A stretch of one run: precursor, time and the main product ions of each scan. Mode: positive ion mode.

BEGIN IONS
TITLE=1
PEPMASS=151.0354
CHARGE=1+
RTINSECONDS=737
135.9702 7
130.0166 8
129.9946 8
129.9791 28
117.9597 16
113.9640 8
112.0182 34
111.9846 58
111.9686 98
111.0205 4
101.0114 5
100.0145 5
98.0077 21
89.0024 43
88.9689 39
88.9528 25
88.0047 7
83.0497 7
70.9585 100
70.9424 68
56.9656 6
55.9352 6
END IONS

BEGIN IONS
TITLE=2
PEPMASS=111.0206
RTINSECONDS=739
111.0204 5
106.0152 4
97.0099 58
88.0047 100
87.0046 5
78.9997 4
56.9655 2
END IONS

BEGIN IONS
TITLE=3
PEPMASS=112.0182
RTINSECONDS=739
112.0184 6
107.0127 4
100.0111 6
98.0076 51
97.0099 3
89.0024 100
88.9688 3
88.0046 6
79.9972 5
77.0133 3
70.9585 10
70.9424 3
END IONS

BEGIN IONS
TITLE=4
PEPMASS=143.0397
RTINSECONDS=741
138.0342 46
125.0233 3
120.0238 100
119.9682 3
118.9676 12
102.0135 14
101.9502 3
97.0080 34
78.9977 15
60.9873 7
END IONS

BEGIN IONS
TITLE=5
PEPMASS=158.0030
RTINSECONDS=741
158.0031 4
148.0184 14
130.0080 15
125.0026 100
120.0238 9
116.9612 3
112.1123 2
106.9922 68
97.0080 67
78.9976 27
75.9360 3
60.9870 2
END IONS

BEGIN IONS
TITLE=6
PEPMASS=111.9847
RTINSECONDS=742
107.0129 3
100.0120 3
98.0077 58
97.0098 4
89.0024 100
88.9689 3
88.0047 10
79.9971 4
77.0133 3
70.9585 15
70.9424 4
59.9309 2
END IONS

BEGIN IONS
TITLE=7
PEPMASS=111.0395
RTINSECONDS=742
97.0099 55
88.0047 100
87.0045 10
78.9993 4
56.9655 4
END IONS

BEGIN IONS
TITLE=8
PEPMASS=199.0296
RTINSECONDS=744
176.0135 24
158.9613 6
158.0029 60
148.0185 11
146.9615 6
144.9659 5
135.9454 5
133.9501 4
131.9743 6
130.0081 10
128.9509 13
126.9556 10
125.0027 100
113.9639 12
106.9923 64
97.0080 38
88.9528 5
78.9976 16
74.0970 5
72.9377 9
55.9352 8
53.9399 10
END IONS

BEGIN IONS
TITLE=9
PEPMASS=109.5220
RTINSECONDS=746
96.0098 11
90.9481 3
87.0045 100
86.0068 4
77.9993 14
72.9376 4
END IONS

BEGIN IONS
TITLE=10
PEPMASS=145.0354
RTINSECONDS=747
145.0352 9
140.0298 5
122.0194 92
121.9663 100
104.0089 4
103.9559 14
99.0444 2
97.0080 8
78.9976 7
62.9297 41
60.9871 4
END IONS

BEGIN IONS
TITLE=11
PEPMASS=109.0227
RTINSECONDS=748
98.0139 11
95.0120 12
88.9527 2
86.0068 100
77.0016 11
74.9982 9
71.9409 3
70.9425 3
67.0549 2
END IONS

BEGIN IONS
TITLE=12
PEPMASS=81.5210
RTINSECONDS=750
79.0547 57
56.9656 100
54.0346 21
53.0394 14
END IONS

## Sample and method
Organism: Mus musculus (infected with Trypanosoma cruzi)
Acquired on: Q Exactive
Material: blood plasma
Latitude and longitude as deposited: 35.19 N, 97.44 W
Method: polar C18, positive mode, Q Exactive
Treatment: carnitine
Health: acute Chagas disease
Extract: methanol (100%)
Study: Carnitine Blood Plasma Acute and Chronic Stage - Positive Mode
